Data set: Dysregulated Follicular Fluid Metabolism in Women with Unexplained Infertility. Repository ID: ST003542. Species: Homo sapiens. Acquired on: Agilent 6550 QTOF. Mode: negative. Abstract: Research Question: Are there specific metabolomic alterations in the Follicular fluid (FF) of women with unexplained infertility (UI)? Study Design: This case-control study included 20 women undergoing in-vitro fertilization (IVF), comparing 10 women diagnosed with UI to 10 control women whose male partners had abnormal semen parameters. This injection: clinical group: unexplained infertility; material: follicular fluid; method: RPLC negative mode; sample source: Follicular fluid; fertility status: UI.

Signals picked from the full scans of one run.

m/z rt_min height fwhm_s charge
130.885 0.99 2.8e4 14 -
128.888 0.99 2.8e4 19 -
156.891 0.99 1.3e4 19 -
164.923 0.99 1.1e4 19 -
132.882 0.99 1.1e4 7 -
140.914 0.99 7.7e3 19 -
268.795 1.06 5.0e4 22 -
270.792 1.06 3.1e4 23 -
152.879 1.06 1.2e4 22 -
150.882 1.06 1.2e4 23 -
208.840 1.06 8.3e3 22 -
446.662 1.06 6.6e3 16 -
248.955 1.11 5.0e5 12 1
154.969 1.11 9.6e4 16 -
170.940 1.11 8.1e4 18 -
442.886 1.11 3.4e4 12 -
306.913 1.11 2.7e4 12 -
364.871 1.11 2.2e4 12 -
346.810 1.11 1.2e4 16 -
102.953 1.11 1.2e4 19 -
422.828 1.11 1.1e4 12 -
286.855 1.11 1.1e4 18 -
288.852 1.11 1.1e4 16 -
344.813 1.11 9.6e3 16 -
126.950 1.11 8.5e3 12 -
278.823 1.11 8.4e3 18 -
308.909 1.11 8.3e3 12 -
228.897 1.11 7.9e3 12 -
276.826 1.11 7.4e3 18 -
238.926 1.11 6.2e3 12 -
230.894 1.11 6.0e3 12 -
520.902 1.18 4.1e5 12 -
112.982 1.18 2.2e5 23 1
384.928 1.18 1.8e5 12 1
167.016 1.18 3.1e4 16 -
146.978 1.18 1.5e4 13 -
215.027 1.18 1.2e4 19 -
237.086 1.26 3.0e4 12 1
295.043 1.26 1.1e4 12 -
129.051 1.26 1.1e4 14 -
128.031 1.26 6.5e3 12 -
164.066 1.33 7.1e3 16 -
187.002 1.37 1.3e4 26 -
179.052 1.37 6.7e3 25 -
288.094 1.41 1.6e4 20 -
160.837 1.71 4.2e4 146 -
146.862 1.79 1.1e4 106 -
292.065 1.98 7.0e3 16 1
242.074 2.00 2.6e4 17 1
199.800 2.19 6.5e4 427 -
144.865 2.19 1.1e4 105 -
197.803 2.25 1.5e5 160 -
201.797 2.37 1.4e4 160 -
195.806 2.38 1.2e5 423 -
193.810 2.38 6.8e3 160 -
142.062 2.94 1.5e4 53 1
432.041 3.41 1.2e4 61 1
707.183 3.90 1.0e4 64 -
671.216 4.00 9.9e3 24 1
972.379 4.01 9.4e4 20 1
288.095 4.01 5.5e4 21 1
316.127 4.03 6.6e6 28 1
633.263 4.03 1.1e6 20 1
655.245 4.03 4.6e5 25 1
994.360 4.03 3.6e4 22 1
988.344 4.03 1.5e4 25 1
476.965 4.03 7.4e3 21 1
178.083 4.05 8.4e3 23 1
384.112 4.10 9.6e3 46 -
713.200 4.20 1.8e4 73 1
374.084 4.24 1.4e5 85 1
426.024 4.24 1.2e4 23 -
428.022 4.24 7.3e3 24 1
436.058 4.24 6.5e3 76 -
432.041 4.28 1.1e4 25 1
164.832 4.56 1.4e4 254 -
144.866 4.60 1.2e4 216 -
397.171 4.65 2.1e4 28 -
399.171 4.71 6.8e3 31 1
162.835 4.81 4.0e4 260 -
255.816 4.81 1.2e4 290 -
219.840 4.85 1.7e4 299 -
257.813 4.86 1.2e4 301 -
221.839 4.91 1.2e4 350 1
146.862 5.07 1.2e4 212 -
344.156 5.15 2.6e4 14 1
395.155 5.15 1.1e4 22 1
383.147 5.35 6.3e3 45 1
421.134 5.60 1.1e4 29 1
374.214 5.68 3.9e4 13 1
309.164 5.74 9.0e3 25 1
345.102 5.76 1.2e4 28 1
381.079 5.77 1.0e4 32 1
185.870 5.82 9.4e3 221 -
293.170 5.98 1.1e4 28 1
347.215 6.08 8.0e3 34 1
381.173 6.08 6.8e3 37 1
381.132 6.08 6.0e3 48 1
187.867 6.08 5.8e3 217 -
349.105 6.17 1.5e4 54 -
525.210 6.23 5.8e3 19 1
489.235 6.24 1.7e4 22 1
487.297 6.35 3.6e4 12 1
491.246 6.35 7.8e3 21 -
345.200 6.39 2.8e4 32 1
413.192 6.39 1.6e4 85 -
425.109 6.44 2.4e4 47 1
497.259 6.44 1.8e4 35 1
367.152 6.54 4.8e5 47 1
465.241 6.58 1.2e4 33 1
421.148 6.72 6.4e4 27 1
431.175 6.72 1.4e4 27 1
437.131 6.72 9.0e3 64 1
449.165 6.81 1.9e4 37 1
600.380 6.81 1.3e4 11 1
369.168 6.85 5.7e5 56 1
427.123 6.90 2.9e4 59 1
223.842 6.93 6.6e3 236 -
464.293 7.00 1.4e4 27 1
509.267 7.04 1.0e4 31 1
415.207 7.04 1.0e4 58 1
511.281 7.09 1.0e4 31 1
485.291 7.32 5.7e4 28 1
977.432 7.32 6.9e3 32 1
643.234 7.37 1.8e5 32 1
427.208 7.37 4.7e4 53 1
653.261 7.37 1.9e4 32 1
447.126 7.37 7.8e3 42 1
607.256 7.43 2.5e4 32 1
496.295 7.50 1.3e4 31 -
546.287 7.56 2.0e4 36 1
556.315 7.56 9.0e3 36 1
448.300 7.62 2.2e5 26 1
483.280 7.62 1.3e5 34 1
506.256 7.62 1.6e4 31 1
415.277 7.62 1.5e4 34 1
337.231 7.62 1.4e4 36 1
493.307 7.62 1.2e4 27 1
160.838 7.69 4.3e4 260 -
361.231 7.75 6.0e3 38 1
397.198 7.80 1.1e5 57 1
481.264 7.88 2.4e4 39 1
498.278 7.88 1.4e4 27 1
447.301 7.88 6.5e3 66 -
395.183 7.94 1.0e5 46 1
399.212 7.94 4.7e4 46 1
449.247 8.00 7.7e4 31 1
443.272 8.00 3.1e4 31 1
249.147 8.00 1.3e4 45 -
284.217 8.00 1.2e4 31 1
427.254 8.00 8.7e3 28 1
293.206 8.06 5.0e4 31 1
391.278 8.06 2.0e4 31 1
560.219 8.06 1.1e4 26 1
437.282 8.06 6.0e3 31 -
502.264 8.15 2.9e5 30 1
452.271 8.15 2.7e5 33 1
512.291 8.15 1.6e5 27 1
969.558 8.15 1.1e4 16 1
227.196 8.15 7.9e3 30 -
269.206 8.15 6.4e3 56 -
995.574 8.27 2.2e4 15 1
586.237 8.27 1.2e4 19 -
528.280 8.32 4.2e5 14 1
478.287 8.32 3.4e5 24 1
552.278 8.32 2.5e4 17 1
576.276 8.32 2.5e4 24 1
969.576 8.32 1.3e4 14 1
253.211 8.32 1.2e4 29 1
383.252 8.32 7.5e3 36 1
365.262 8.32 6.0e3 29 -
538.307 8.38 2.9e5 24 1
265.142 8.38 8.5e4 37 1
516.278 8.38 8.2e4 24 1
562.305 8.38 1.8e4 24 1
586.305 8.38 1.7e4 27 1
295.221 8.38 1.5e4 44 1
993.580 8.38 1.1e4 21 1
311.195 8.38 6.4e3 17 1
469.284 8.38 6.1e3 48 1
431.310 8.44 9.9e4 24 1
526.302 8.44 7.9e4 28 1
466.286 8.44 7.8e4 24 1
612.250 8.44 8.2e3 14 1
622.279 8.44 6.6e3 21 1
465.264 8.44 6.2e3 74 -
554.295 8.50 6.3e5 25 1
500.271 8.50 2.2e5 31 1
476.271 8.50 1.9e5 28 1
297.147 8.50 5.6e4 46 1
429.292 8.50 1.0e4 44 1
564.324 8.55 7.7e5 24 1
504.303 8.55 5.4e5 28 1
588.323 8.55 3.7e5 28 1
578.294 8.55 3.1e5 25 1
995.596 8.55 3.5e4 21 1
971.598 8.55 2.5e4 24 1
397.267 8.55 1.9e4 28 1
395.252 8.55 6.6e3 31 1
524.271 8.60 9.3e4 28 1
602.293 8.60 2.6e4 28 1
552.302 8.60 2.0e4 22 -
309.167 8.60 8.5e3 46 -
612.322 8.68 3.2e4 32 1
947.598 8.73 2.4e4 25 1
792.475 8.73 6.9e3 36 1
319.221 8.73 6.3e3 65 -
255.228 8.78 6.8e4 68 -
321.237 8.78 3.8e4 29 1
271.223 8.85 1.2e5 30 1
297.238 8.85 5.3e4 33 1
526.289 8.85 2.7e4 25 -
439.242 8.85 1.3e4 76 1
345.237 8.85 1.1e4 29 1
973.613 8.91 1.2e4 41 1
540.324 8.97 2.8e6 48 1
537.323 9.04 1.2e4 54 -
347.254 9.10 1.7e5 26 1
323.254 9.10 6.5e4 26 1
436.277 9.10 4.1e4 29 1
383.230 9.10 1.1e4 29 1
842.580 9.10 7.2e3 29 1
480.304 9.16 1.9e6 59 1
279.228 9.16 9.4e4 26 1
590.338 9.16 6.8e4 47 1
415.316 9.16 5.9e4 26 1
619.281 9.16 5.5e4 41 1
303.228 9.16 4.6e4 26 1
806.491 9.16 1.8e4 41 1
910.643 9.16 1.5e4 26 1
595.281 9.16 1.4e4 44 1
530.296 9.22 1.4e6 58 1
462.293 9.22 1.6e4 25 1
614.337 9.22 1.2e4 47 1
566.340 9.29 5.1e5 37 1
506.319 9.29 3.5e5 28 1
327.227 9.29 4.4e4 28 1
580.308 9.29 4.3e4 36 1
256.231 9.29 1.1e4 68 -
483.303 9.29 9.8e3 29 -
604.306 9.29 8.9e3 40 1
413.300 9.29 7.5e3 47 1
321.216 9.29 6.7e3 29 -
556.311 9.34 4.0e5 29 1
311.164 9.34 1.8e5 44 1
524.328 9.34 3.2e4 29 1
820.507 9.34 1.7e4 29 1
391.279 9.34 1.5e4 26 -
598.285 9.34 1.1e4 29 1
455.365 9.34 8.1e3 29 -
592.295 9.34 6.0e3 28 -
554.334 9.41 8.3e4 29 1
544.312 9.41 6.2e4 25 1
494.319 9.41 5.4e4 25 1
526.343 9.41 3.7e4 29 1
466.323 9.41 3.6e4 29 1
516.312 9.41 3.0e4 29 1
975.630 9.41 2.9e4 21 1
514.300 9.41 2.2e4 26 1
616.353 9.41 1.2e4 29 1
621.295 9.41 1.2e4 40 1
606.321 9.41 1.1e4 29 1
349.267 9.41 1.0e4 15 1
588.255 9.41 1.0e4 21 1
325.180 9.46 3.0e5 41 1
299.254 9.46 5.9e4 29 1
552.359 9.46 2.6e4 29 1
293.174 9.46 2.3e4 54 1
492.339 9.46 2.2e4 29 1
592.351 9.46 1.5e4 33 1
437.319 9.46 1.2e4 45 1
465.312 9.46 1.1e4 32 -
483.362 9.46 1.0e4 44 1
433.229 9.46 9.8e3 37 1
597.296 9.46 9.6e3 41 -
305.243 9.46 8.7e3 33 1
457.229 9.46 8.6e3 41 1
354.296 9.46 7.6e3 25 -
373.269 9.46 7.1e3 25 -
337.199 9.46 6.2e3 50 -
281.244 9.51 1.1e5 29 1
329.243 9.51 2.9e4 29 1
380.311 9.51 7.5e3 26 1
461.322 9.51 6.7e3 45 -
392.308 9.51 6.3e3 25 -
463.337 9.58 2.3e4 47 -
375.283 9.58 9.0e3 26 -
451.335 9.58 8.3e3 44 1
449.322 9.58 8.1e3 22 -
834.522 9.58 7.2e3 50 1
464.309 9.64 4.2e4 48 -
439.337 9.64 1.8e4 22 1
368.311 9.64 8.6e3 30 -
331.259 9.70 3.5e4 30 1
848.538 9.70 1.7e4 33 1
489.351 9.70 1.1e4 43 1
565.336 9.70 1.1e4 63 -
355.259 9.70 7.3e3 30 -
327.283 9.70 6.6e3 30 -
568.356 9.78 2.6e6 30 1
558.327 9.78 1.8e6 33 1
508.335 9.78 1.5e6 33 1
394.326 9.78 6.8e3 27 -
307.259 9.78 6.3e3 30 -
283.259 9.84 6.8e4 40 1
439.371 9.84 4.6e4 25 1
594.369 9.84 1.3e4 35 1
413.357 9.84 1.2e4 25 1
485.375 9.84 9.3e3 40 1
862.554 9.84 9.3e3 32 1
439.225 9.84 8.7e3 28 1
479.280 9.84 8.5e3 42 -
415.219 9.84 7.5e3 39 -
453.351 9.84 7.0e3 34 1
626.312 9.90 1.6e4 43 1
421.327 9.90 1.5e4 22 -
475.348 9.90 1.5e4 22 1
636.341 9.90 1.2e4 43 1
584.340 9.90 1.0e4 32 1
620.320 9.90 8.4e3 43 -
534.350 9.90 6.8e3 32 -
428.312 9.90 6.3e3 29 -
961.473 9.90 6.0e3 17 -
671.261 9.96 1.2e6 21 1
681.289 9.96 1.7e5 17 1
339.195 9.96 1.2e5 39 1
357.274 9.96 8.3e4 25 1
467.368 9.96 7.3e4 24 1
465.351 9.96 3.4e4 43 1
616.283 9.96 1.7e4 50 1
393.251 9.96 9.3e3 17 -
463.219 9.96 8.8e3 45 1
333.274 9.96 7.8e3 17 -
975.488 9.96 6.1e3 17 1
395.345 9.96 6.0e3 20 -
441.389 10.01 1.7e5 20 1
537.409 10.01 7.5e4 24 1
445.327 10.01 7.3e4 20 1
477.364 10.01 6.5e4 20 1
511.392 10.01 2.8e4 28 1
427.372 10.01 2.3e4 24 1
423.341 10.01 1.7e4 17 1
513.407 10.01 1.4e4 24 1
499.390 10.01 1.2e4 17 -
533.377 10.01 8.5e3 39 -
920.720 10.01 7.0e3 16 -
539.425 10.06 2.8e5 20 1
397.363 10.06 9.9e4 20 1
425.358 10.06 4.3e4 20 1
491.367 10.06 3.9e4 31 1
433.338 10.06 3.2e4 16 1
409.362 10.06 3.0e4 26 1
391.220 10.06 2.7e4 31 1
359.289 10.06 1.9e4 23 1
535.391 10.06 1.6e4 35 -
653.293 10.06 1.6e4 27 1
544.338 10.06 1.5e4 20 -
554.373 10.06 1.5e4 24 1
572.344 10.06 1.2e4 27 1
582.369 10.06 1.1e4 31 -
561.406 10.06 9.4e3 26 1
457.338 10.06 8.6e3 27 -
481.381 10.06 8.2e3 30 1
522.350 10.06 7.8e3 20 -
599.311 10.06 7.2e3 31 -
444.097 10.06 6.1e3 20 -
493.383 10.12 8.1e4 26 -
449.356 10.12 7.2e4 22 1
517.383 10.12 4.2e4 26 1
421.362 10.12 2.5e4 23 1
583.248 10.12 8.2e3 19 1
515.366 10.12 7.5e3 33 1
519.398 10.17 6.6e4 29 1
423.378 10.17 5.6e4 23 1
568.458 10.17 4.5e4 31 -
635.283 10.17 4.5e4 16 1
473.356 10.17 3.7e4 19 1
437.357 10.17 1.6e4 33 1
459.351 10.17 1.4e4 16 -
611.479 10.17 1.1e4 29 1
417.235 10.17 1.1e4 29 1
588.253 10.17 7.7e3 55 -
934.734 10.17 7.4e3 16 -
583.447 10.17 6.9e3 29 -
471.337 10.17 6.2e3 26 -
581.434 10.17 5.8e3 22 -
411.379 10.23 2.0e5 20 1
495.399 10.23 8.8e4 20 1
554.296 10.23 3.2e4 55 -
475.372 10.23 2.8e4 20 1
451.372 10.23 2.5e4 23 1
527.423 10.23 1.5e4 20 1
385.305 10.23 1.5e4 20 1
586.355 10.23 1.4e4 20 1
607.448 10.23 9.8e3 29 -
407.289 10.23 8.7e3 13 -
667.505 10.23 8.6e3 20 1
431.342 10.23 6.6e3 26 -
597.389 10.23 5.9e3 13 -
521.415 10.29 1.7e5 23 1
